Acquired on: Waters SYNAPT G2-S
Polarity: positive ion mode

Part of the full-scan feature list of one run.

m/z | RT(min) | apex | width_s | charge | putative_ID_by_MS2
237.185 | 6.59 | 5.3e3 | 25 | - |
395.205 | 6.59 | 4.4e3 | 20 | - |
427.194 | 6.59 | 3.3e3 | 25 | - |
233.117 | 6.59 | 3.2e3 | 54 | - |
302.232 | 6.67 | 2.5e5 | 16 | - |
153.128 | 6.67 | 6.7e3 | 25 | - |
389.119 | 6.67 | 5.7e3 | 29 | - |
135.117 | 6.67 | 5.2e3 | 34 | - |
437.177 | 6.67 | 4.5e3 | 37 | - |
391.208 | 6.67 | 4.4e3 | 20 | - |
451.193 | 6.73 | 1.7e4 | 20 | - |
607.308 | 6.73 | 1.6e4 | 17 | - |
439.193 | 6.73 | 7.7e3 | 37 | 1 |
504.279 | 6.73 | 5.9e3 | 17 | - |
147.117 | 6.73 | 3.5e3 | 78 | - |
549.264 | 6.73 | 3.2e3 | 20 | - |
314.232 | 6.79 | 5.4e5 | 16 | 1 |
356.243 | 6.79 | 1.0e5 | 17 | 1 |
459.219 | 6.79 | 2.5e4 | 16 | - |
295.151 | 6.79 | 2.0e4 | 16 | - |
535.250 | 6.79 | 1.5e4 | 20 | 1 |
373.198 | 6.79 | 1.4e4 | 16 | - |
437.213 | 6.79 | 8.1e3 | 46 | 1 |
201.055 | 6.79 | 6.3e3 | 12 | - |
191.106 | 6.79 | 5.4e3 | 33 | - |
318.172 | 6.79 | 5.3e3 | 16 | - |
189.164 | 6.79 | 4.9e3 | 32 | - |
279.157 | 6.79 | 4.7e3 | 42 | - |
204.087 | 6.79 | 4.2e3 | 12 | - |
151.075 | 6.79 | 3.9e3 | 29 | - |
353.193 | 6.79 | 3.7e3 | 29 | - |
338.233 | 6.87 | 1.0e5 | 12 | 1 |
391.136 | 6.87 | 7.5e3 | 25 | - |
355.172 | 6.87 | 4.5e3 | 32 | - |
356.266 | 6.87 | 4.0e3 | 25 | - |
358.259 | 6.93 | 2.1e6 | 17 | - |
229.126 | 6.93 | 3.1e4 | 25 | - |
321.167 | 6.93 | 2.5e4 | 22 | - |
485.235 | 6.93 | 1.9e4 | 17 | - |
521.271 | 6.93 | 1.7e4 | 17 | 1 |
453.173 | 6.93 | 1.1e4 | 13 | - |
169.105 | 6.93 | 9.4e3 | 22 | - |
369.151 | 6.93 | 8.2e3 | 22 | - |
161.133 | 6.93 | 5.7e3 | 22 | - |
269.226 | 6.93 | 5.1e3 | 17 | - |
299.200 | 6.93 | 4.4e3 | 29 | - |
137.133 | 6.93 | 3.9e3 | 25 | - |
301.180 | 6.93 | 3.4e3 | 37 | - |
409.221 | 6.93 | 3.3e3 | 17 | - |
415.193 | 7.01 | 7.2e3 | 22 | - |
261.110 | 7.01 | 6.9e3 | 20 | - |
318.209 | 7.01 | 3.6e3 | 20 | - |
328.248 | 7.07 | 9.2e4 | 13 | - |
209.118 | 7.07 | 7.9e4 | 13 | - |
255.211 | 7.07 | 6.5e4 | 17 | - |
441.209 | 7.07 | 4.5e4 | 17 | 1 |
409.149 | 7.07 | 3.1e4 | 25 | - |
251.128 | 7.07 | 1.8e4 | 17 | - |
340.248 | 7.07 | 1.6e4 | 12 | - |
265.178 | 7.07 | 7.2e3 | 17 | - |
393.152 | 7.07 | 6.3e3 | 17 | - |
215.179 | 7.07 | 5.4e3 | 20 | - |
199.149 | 7.07 | 5.3e3 | 17 | - |
457.182 | 7.07 | 4.1e3 | 17 | - |
207.175 | 7.07 | 3.7e3 | 17 | - |
344.189 | 7.15 | 7.1e3 | 12 | - |
523.286 | 7.15 | 4.8e3 | 20 | - |
511.251 | 7.15 | 4.5e3 | 41 | - |
414.300 | 7.21 | 1.5e5 | 17 | 1 | C26H40NO3+
339.268 | 7.21 | 6.8e3 | 29 | - |
283.171 | 7.21 | 4.1e3 | 33 | - |
384.274 | 7.21 | 3.8e3 | 17 | - |
555.309 | 7.27 | 1.9e5 | 12 | - |
513.267 | 7.27 | 1.5e4 | 15 | 1 |
443.224 | 7.27 | 1.1e4 | 24 | - |
279.231 | 7.27 | 4.1e3 | 15 | - |
342.264 | 7.35 | 8.9e3 | 17 | 1 |
455.224 | 7.35 | 7.1e3 | 20 | - |
591.313 | 7.41 | 1.3e4 | 24 | - | C30H48NaO10+
357.279 | 7.41 | 1.1e4 | 20 | - |
359.183 | 7.49 | 8.4e3 | 40 | - |
419.204 | 7.49 | 4.5e3 | 20 | - |
288.290 | 7.55 | 1.4e4 | 20 | - |
523.286 | 7.55 | 4.2e3 | 16 | - |
209.118 | 7.68 | 4.9e4 | 15 | - |
477.174 | 7.68 | 3.7e3 | 16 | - |
316.321 | 7.96 | 7.5e4 | 12 | - |
139.988 | 8.21 | 7.3e3 | 129 | - |
359.240 | 8.28 | 9.5e3 | 24 | 1 |
100.957 | 8.28 | 4.1e3 | 136 | 1 |
115.965 | 8.28 | 3.6e3 | 128 | - |
241.177 | 8.34 | 5.6e3 | 23 | - |
332.331 | 8.42 | 4.1e3 | 21 | - |
365.135 | 8.67 | 2.8e4 | 12 | 1 |
395.239 | 8.75 | 9.0e3 | 17 | - |
667.404 | 8.75 | 4.6e3 | 17 | - |
335.125 | 8.81 | 5.4e4 | 17 | - |
565.994 | 8.81 | 3.5e4 | 17 | 3 |
571.320 | 8.81 | 2.0e4 | 17 | 3 |
579.352 | 8.81 | 1.8e4 | 12 | - |
610.355 | 8.81 | 1.5e4 | 17 | - |
556.644 | 8.81 | 1.1e4 | 17 | - |
591.320 | 8.81 | 6.4e3 | 20 | - |
793.471 | 8.81 | 4.2e3 | 12 | - |
705.419 | 8.89 | 6.1e4 | 13 | - |
683.406 | 8.89 | 6.0e4 | 17 | - |
691.393 | 8.89 | 3.5e4 | 17 | - |
661.393 | 8.89 | 3.1e4 | 13 | - |
727.934 | 8.89 | 3.0e4 | 17 | - |
735.419 | 8.89 | 2.5e4 | 21 | - |
658.915 | 8.89 | 1.3e4 | 13 | - |
669.882 | 8.89 | 1.3e4 | 13 | - |
521.968 | 8.89 | 1.0e4 | 17 | - |
527.294 | 8.89 | 7.6e3 | 17 | - |
522.637 | 8.89 | 4.0e3 | 12 | - |
537.308 | 8.89 | 3.7e3 | 17 | - |
617.367 | 8.95 | 4.2e4 | 17 | - |
573.342 | 8.95 | 3.3e4 | 17 | - |
639.380 | 8.95 | 2.8e4 | 13 | 1 |
581.333 | 8.95 | 1.9e4 | 24 | - |
647.367 | 8.95 | 1.4e4 | 20 | 1 |
593.379 | 8.95 | 1.4e4 | 20 | - |
551.829 | 8.95 | 8.1e3 | 25 | - |
485.289 | 9.03 | 3.2e4 | 15 | - |
815.510 | 9.03 | 2.2e4 | 12 | - |
831.485 | 9.03 | 9.7e3 | 12 | - |
529.316 | 9.03 | 5.4e3 | 17 | - |
727.458 | 9.09 | 1.2e5 | 20 | - |
771.484 | 9.09 | 6.2e4 | 17 | 1 |
639.407 | 9.09 | 2.7e4 | 12 | - |
655.380 | 9.09 | 1.1e4 | 12 | - |
551.354 | 9.15 | 3.5e4 | 15 | - |
595.380 | 9.15 | 3.0e4 | 15 | 1 |
611.354 | 9.15 | 1.2e4 | 15 | - |
375.250 | 9.15 | 1.2e4 | 12 | - |
331.224 | 9.15 | 5.9e3 | 12 | - |
313.213 | 9.15 | 5.0e3 | 15 | - |
363.251 | 9.23 | 4.1e3 | 20 | - |
341.266 | 9.43 | 5.7e4 | 17 | 1 |
297.240 | 9.43 | 5.5e4 | 17 | 1 |
429.319 | 9.43 | 5.1e4 | 20 | - |
385.292 | 9.43 | 4.9e4 | 20 | - |
473.344 | 9.43 | 1.6e4 | 17 | - |
357.240 | 9.43 | 5.5e3 | 17 | - |
403.245 | 9.50 | 9.7e3 | 20 | - |
170.097 | 9.50 | 8.3e3 | 244 | 1 |
311.256 | 9.62 | 6.4e4 | 15 | 1 |
355.281 | 9.62 | 2.0e4 | 15 | 1 |
144.102 | 9.62 | 6.1e3 | 101 | 1 |
327.229 | 9.62 | 5.0e3 | 20 | - |
399.307 | 9.70 | 9.8e3 | 16 | - |
443.333 | 9.70 | 6.2e3 | 20 | - |
337.236 | 9.70 | 3.9e3 | 32 | - |
550.627 | 9.84 | 1.9e4 | 16 | - |
325.271 | 9.84 | 1.9e4 | 16 | - |
282.222 | 9.84 | 3.2e3 | 32 | 1 |
369.297 | 9.98 | 1.0e4 | 20 | - |
413.323 | 9.98 | 9.7e3 | 15 | 1 |
457.349 | 9.98 | 6.4e3 | 20 | - |
173.079 | 10.09 | 4.3e3 | 244 | - |
229.141 | 10.09 | 4.1e3 | 249 | 1 |
338.284 | 10.44 | 4.4e3 | 15 | 1 |
413.266 | 10.56 | 1.8e4 | 15 | 1 |
429.239 | 10.56 | 1.6e4 | 15 | 1 |
217.105 | 10.56 | 4.1e3 | 249 | - |
610.184 | 10.77 | 1.3e4 | 16 | 1 |
631.112 | 10.77 | 5.8e3 | 16 | 1 |
457.271 | 10.96 | 3.3e3 | 20 | 1 |
701.408 | 11.24 | 4.9e3 | 13 | - |
537.353 | 12.03 | 4.2e3 | 31 | - |
557.094 | 12.69 | 2.0e4 | 16 | 1 |
536.164 | 12.69 | 1.3e4 | 16 | - |
124.087 | 13.15 | 2.2e4 | 24 | 1 |
247.167 | 13.15 | 3.5e3 | 24 | - |
103.956 | 13.23 | 1.2e4 | 20 | - |
102.128 | 13.23 | 6.8e3 | 15 | - |
144.983 | 13.23 | 4.8e3 | 184 | - |
105.954 | 13.23 | 4.4e3 | 20 | - |
684.201 | 13.29 | 1.0e4 | 12 | 1 |
705.130 | 13.29 | 5.3e3 | 12 | - |
274.873 | 13.29 | 4.6e3 | 15 | - |
128.144 | 13.29 | 3.7e3 | 20 | - |
230.140 | 13.35 | 1.2e4 | 15 | - |
165.114 | 13.35 | 6.9e3 | 20 | - |
194.118 | 13.35 | 4.8e3 | 12 | - |
184.885 | 13.49 | 3.8e3 | 16 | - |
113.964 | 13.71 | 2.3e4 | 39 | - |
137.988 | 13.76 | 2.3e4 | 36 | 1 |
141.959 | 13.76 | 7.3e3 | 39 | - |
126.972 | 13.82 | 5.7e3 | 43 | 1 |
112.956 | 13.82 | 4.4e3 | 44 | - |
142.967 | 13.82 | 4.3e3 | 32 | 1 |
262.857 | 13.82 | 3.2e3 | 36 | - |
190.933 | 13.90 | 9.3e3 | 47 | - |
158.962 | 13.90 | 4.9e3 | 36 | - |
117.935 | 13.90 | 4.2e3 | 44 | - |
130.967 | 13.96 | 4.1e3 | 44 | - |
